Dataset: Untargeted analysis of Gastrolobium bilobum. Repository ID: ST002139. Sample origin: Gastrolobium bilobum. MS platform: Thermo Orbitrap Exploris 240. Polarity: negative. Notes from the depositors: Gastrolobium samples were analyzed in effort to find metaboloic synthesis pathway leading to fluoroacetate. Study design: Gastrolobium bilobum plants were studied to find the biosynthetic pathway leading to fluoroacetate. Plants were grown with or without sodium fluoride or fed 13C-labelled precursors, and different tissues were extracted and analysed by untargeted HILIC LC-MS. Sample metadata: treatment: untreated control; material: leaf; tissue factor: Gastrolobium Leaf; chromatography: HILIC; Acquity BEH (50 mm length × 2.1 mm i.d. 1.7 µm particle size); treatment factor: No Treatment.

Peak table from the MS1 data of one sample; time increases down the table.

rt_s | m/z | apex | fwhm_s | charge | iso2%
1 | 240.9021 | 5.3e4 | 6 | - | -
3 | 203.0747 | 1.0e5 | 2 | - | -
3 | 231.9165 | 5.0e4 | 4 | - | -
4 | 261.8923 | 5.0e4 | 4 | - | -
4 | 68.0016 | 7.7e4 | 4 | - | -
8 | 93.0079 | 4.5e5 | 8 | - | -
8 | 195.8109 | 9.5e4 | 1 | - | -
8 | 199.8051 | 7.7e4 | 1 | - | -
8 | 226.9785 | 5.5e4 | 2 | - | -
8 | 205.8397 | 1.7e5 | 1 | - | -
8 | 340.8363 | 6.3e4 | 2 | - | -
8 | 376.8124 | 6.1e4 | 1 | - | -
8 | 209.9189 | 4.8e4 | 1 | - | -
9 | 349.8672 | 1.6e5 | 1 | - | -
9 | 326.9034 | 1.4e5 | 1 | - | -
9 | 207.8367 | 1.3e5 | 1 | - | -
9 | 336.8589 | 1.2e5 | 1 | - | -
9 | 136.9098 | 7.4e4 | 1 | - | -
9 | 394.8908 | 5.1e4 | 1 | - | -
9 | 258.9159 | 3.7e5 | 1 | 1 | 8
9 | 248.9603 | 1.7e5 | 1 | - | -
9 | 180.9730 | 1.7e5 | 1 | - | -
9 | 98.9490 | 1.6e5 | 1 | - | -
9 | 174.9261 | 1.0e5 | 1 | - | -
9 | 264.9344 | 6.0e4 | 1 | - | -
9 | 147.9470 | 5.6e4 | 1 | - | -
9 | 129.9364 | 4.1e5 | 1 | - | -
9 | 586.3744 | 2.9e5 | 1 | - | -
9 | 543.4419 | 2.1e5 | 1 | 1 | -
9 | 593.1228 | 8.5e4 | 1 | 1 | -
9 | 367.9064 | 8.2e4 | 1 | - | -
9 | 65.2653 | 6.3e4 | 1 | - | -
9 | 58.6057 | 6.2e4 | 1 | - | -
9 | 281.9500 | 5.8e4 | 2 | - | -
9 | 171.9317 | 5.2e4 | 1 | - | -
9 | 335.8910 | 2.6e5 | 1 | 1 | -
9 | 461.1160 | 1.3e5 | 1 | 1 | -
9 | 223.9086 | 1.3e5 | 2 | - | -
9 | 172.9579 | 1.2e5 | 1 | - | -
9 | 177.9031 | 1.1e5 | 2 | 1 | 29
9 | 619.3719 | 1.1e5 | 1 | 1 | -
9 | 601.3613 | 1.0e5 | 1 | - | -
9 | 331.9327 | 8.9e4 | 1 | - | -
9 | 146.9225 | 8.4e4 | 3 | - | -
9 | 313.0786 | 7.5e4 | 1 | - | -
9 | 385.8737 | 7.1e4 | 1 | - | -
9 | 491.3744 | 6.8e4 | 1 | - | -
9 | 681.2964 | 6.6e4 | 1 | - | -
9 | 459.3268 | 5.6e4 | 1 | - | -
9 | 275.8797 | 5.6e4 | 1 | - | -
9 | 445.0851 | 4.8e4 | 1 | - | -
9 | 535.1357 | 4.7e4 | 1 | - | -
9 | 487.3794 | 6.2e5 | 1 | 1 | -
9 | 250.1449 | 5.8e5 | 1 | 1 | -
9 | 129.9758 | 5.1e5 | 1 | - | -
9 | 339.2330 | 2.4e5 | 1 | - | -
9 | 489.3956 | 2.1e5 | 1 | 1 | -
9 | 545.2990 | 1.8e5 | 1 | 1 | -
9 | 218.9634 | 1.6e5 | 1 | - | -
9 | 602.3679 | 9.1e4 | 1 | - | -
9 | 553.2894 | 8.1e4 | 1 | - | -
9 | 191.9321 | 6.6e4 | 3 | - | -
9 | 165.0408 | 6.3e4 | 1 | - | -
9 | 383.8805 | 6.0e4 | 1 | - | -
9 | 306.1095 | 5.8e4 | 1 | - | -
9 | 201.9575 | 5.2e4 | 1 | - | -
9 | 145.9418 | 5.2e4 | 3 | - | -
9 | 147.9270 | 5.0e4 | 2 | - | -
9 | 194.9058 | 6.2e5 | 2 | - | -
9 | 220.1469 | 5.0e5 | 1 | - | -
9 | 171.9469 | 2.2e5 | 1 | - | -
9 | 273.8912 | 2.1e5 | 1 | - | -
9 | 401.2095 | 8.0e4 | 1 | - | -
9 | 236.9528 | 6.7e4 | 2 | - | -
9 | 241.0492 | 5.4e4 | 1 | - | -
9 | 353.2150 | 5.2e4 | 1 | - | -
9 | 157.9314 | 5.1e4 | 3 | - | -
9 | 457.2709 | 5.0e4 | 1 | - | -
9 | 299.9192 | 4.7e5 | 1 | 1 | -
9 | 117.0193 | 1.9e5 | 3 | - | -
9 | 264.1605 | 1.6e5 | 1 | - | -
9 | 115.9207 | 1.2e5 | 3 | - | -
9 | 195.9058 | 9.9e4 | 2 | - | -
9 | 547.3150 | 9.5e4 | 1 | - | -
9 | 87.0088 | 9.5e4 | 1 | - | -
9 | 599.3811 | 8.9e4 | 1 | - | -
9 | 521.3560 | 8.2e4 | 1 | - | -
9 | 88.0040 | 7.5e4 | 3 | - | -
9 | 231.9165 | 7.0e4 | 2 | - | -
9 | 191.0561 | 6.4e4 | 2 | - | -
9 | 118.9242 | 6.3e4 | 3 | - | -
9 | 395.1899 | 5.9e4 | 1 | - | -
9 | 191.0198 | 5.6e4 | 4 | - | -
9 | 363.2001 | 4.7e4 | 1 | - | -
10 | 583.3861 | 5.5e5 | 1 | 1 | 11
10 | 603.3772 | 5.3e5 | 1 | 1 | -
10 | 489.2776 | 5.1e5 | 1 | 1 | 32
10 | 128.9596 | 2.8e5 | 4 | - | -
10 | 495.3692 | 2.5e5 | 1 | - | -
10 | 346.1772 | 1.7e5 | 1 | - | -
10 | 148.0545 | 1.5e5 | 1 | - | -
10 | 68.9958 | 1.3e5 | 4 | - | -
10 | 432.3335 | 1.1e5 | 1 | - | -
10 | 63.0440 | 1.1e5 | 1 | - | -
10 | 148.0502 | 1.0e5 | 1 | - | -
10 | 277.9080 | 1.0e5 | 1 | - | -
10 | 540.2721 | 8.8e4 | 1 | - | -
10 | 501.2973 | 8.4e4 | 1 | - | -
10 | 263.1654 | 8.2e4 | 1 | - | -
10 | 290.1397 | 8.0e4 | 1 | - | -
10 | 219.9500 | 7.3e4 | 1 | - | -
10 | 145.9309 | 7.1e4 | 1 | - | -
10 | 103.0037 | 6.8e4 | 2 | - | -
10 | 565.3476 | 6.1e4 | 1 | - | -
10 | 290.1974 | 5.6e4 | 1 | - | -
10 | 477.3584 | 4.9e4 | 1 | - | -
10 | 382.3327 | 5.3e5 | 1 | 1 | -
10 | 257.0346 | 3.8e5 | 1 | - | -
10 | 580.3392 | 3.2e5 | 1 | 1 | -
10 | 412.1923 | 2.6e5 | 1 | 1 | -
10 | 195.1390 | 2.4e5 | 1 | - | -
10 | 329.1182 | 2.2e5 | 1 | - | -
10 | 283.2643 | 2.1e5 | 1 | - | -
10 | 289.1809 | 2.0e5 | 1 | - | -
10 | 530.0854 | 2.0e5 | 1 | - | -
10 | 528.0877 | 1.8e5 | 1 | - | -
10 | 142.9290 | 1.6e5 | 3 | - | -
10 | 384.1656 | 1.4e5 | 1 | - | -
10 | 372.3040 | 1.3e5 | 1 | - | -
10 | 399.3228 | 1.3e5 | 1 | - | -
10 | 216.0877 | 1.3e5 | 2 | - | -
10 | 338.1612 | 1.1e5 | 1 | - | -
10 | 477.2542 | 9.7e4 | 1 | - | -
10 | 437.2562 | 8.2e4 | 1 | - | -
10 | 511.3277 | 7.8e4 | 1 | - | -
10 | 397.2057 | 7.5e4 | 1 | - | -
10 | 341.1143 | 7.2e4 | 1 | - | -
10 | 102.9319 | 6.6e4 | 3 | - | -
10 | 442.2961 | 5.1e4 | 1 | - | -
10 | 270.2076 | 5.1e4 | 1 | - | -
10 | 311.1687 | 5.3e5 | 1 | 1 | -
10 | 325.1844 | 4.1e5 | 1 | 1 | -
10 | 80.9748 | 3.5e5 | 1 | - | -
10 | 297.1530 | 3.1e5 | 1 | 1 | -
10 | 395.2439 | 2.7e5 | 1 | - | -
10 | 189.9316 | 2.0e5 | 2 | - | -
10 | 383.1908 | 1.9e5 | 1 | - | -
10 | 379.1947 | 1.8e5 | 1 | - | -
10 | 82.9719 | 1.7e5 | 1 | - | -
10 | 294.1348 | 1.6e5 | 1 | - | -
10 | 60.7801 | 1.6e5 | 1 | - | -
10 | 277.1843 | 1.6e5 | 1 | - | -
10 | 317.1394 | 1.6e5 | 1 | - | -
10 | 330.1711 | 1.6e5 | 1 | - | -
10 | 596.3344 | 1.6e5 | 1 | 1 | -
10 | 393.1966 | 1.5e5 | 1 | - | -
10 | 285.9086 | 1.5e5 | 3 | - | -
10 | 503.0665 | 1.5e5 | 1 | - | -
10 | 63.9926 | 1.4e5 | 2 | - | -
10 | 265.1480 | 1.4e5 | 1 | - | -
10 | 353.2010 | 1.2e5 | 1 | - | -
10 | 501.0691 | 1.1e5 | 1 | - | -
10 | 80.9168 | 1.1e5 | 1 | - | -
10 | 305.2155 | 1.1e5 | 1 | - | -
10 | 78.9189 | 1.1e5 | 1 | - | -
10 | 369.3005 | 8.7e4 | 0 | - | -
10 | 307.1663 | 8.5e4 | 1 | - | -
10 | 278.1399 | 8.4e4 | 1 | - | -
10 | 187.0976 | 8.0e4 | 3 | - | -
10 | 227.0593 | 7.4e4 | 3 | - | -
10 | 556.4582 | 6.7e4 | 1 | - | -
10 | 225.1497 | 6.5e4 | 3 | - | -
10 | 341.1790 | 6.3e4 | 1 | - | -
10 | 199.0069 | 6.0e4 | 2 | - | -
10 | 369.2086 | 6.0e4 | 1 | - | -
10 | 259.0300 | 5.9e4 | 1 | - | -
10 | 401.1577 | 5.8e4 | 1 | - | -
10 | 177.0958 | 5.3e4 | 1 | - | -
10 | 409.2231 | 5.3e4 | 1 | - | -
10 | 417.1306 | 5.1e4 | 1 | - | -
10 | 451.2725 | 5.1e4 | 1 | - | -
10 | 309.1536 | 4.8e4 | 1 | - | -
10 | 352.1515 | 4.7e4 | 1 | - | -
10 | 536.9872 | 5.4e5 | 1 | 1 | 80
10 | 410.2911 | 3.3e5 | 1 | - | -
10 | 297.2436 | 3.0e5 | 1 | - | -
10 | 534.9891 | 2.9e5 | 1 | 1 | -
10 | 403.3065 | 2.8e5 | 1 | 1 | -
10 | 564.0062 | 2.3e5 | 1 | 3 | -
10 | 393.2778 | 2.0e5 | 1 | - | -
10 | 211.1339 | 1.7e5 | 1 | - | -
10 | 440.2240 | 1.5e5 | 1 | - | -
10 | 307.1927 | 1.5e5 | 2 | - | -
10 | 339.1999 | 1.3e5 | 1 | - | -
10 | 194.0822 | 1.3e5 | 1 | - | -
10 | 566.0039 | 1.2e5 | 1 | - | -
10 | 165.0191 | 1.2e5 | 2 | - | -
10 | 171.0664 | 1.2e5 | 2 | - | -
10 | 537.2941 | 1.1e5 | 1 | 1 | -
10 | 364.2860 | 1.0e5 | 1 | - | -
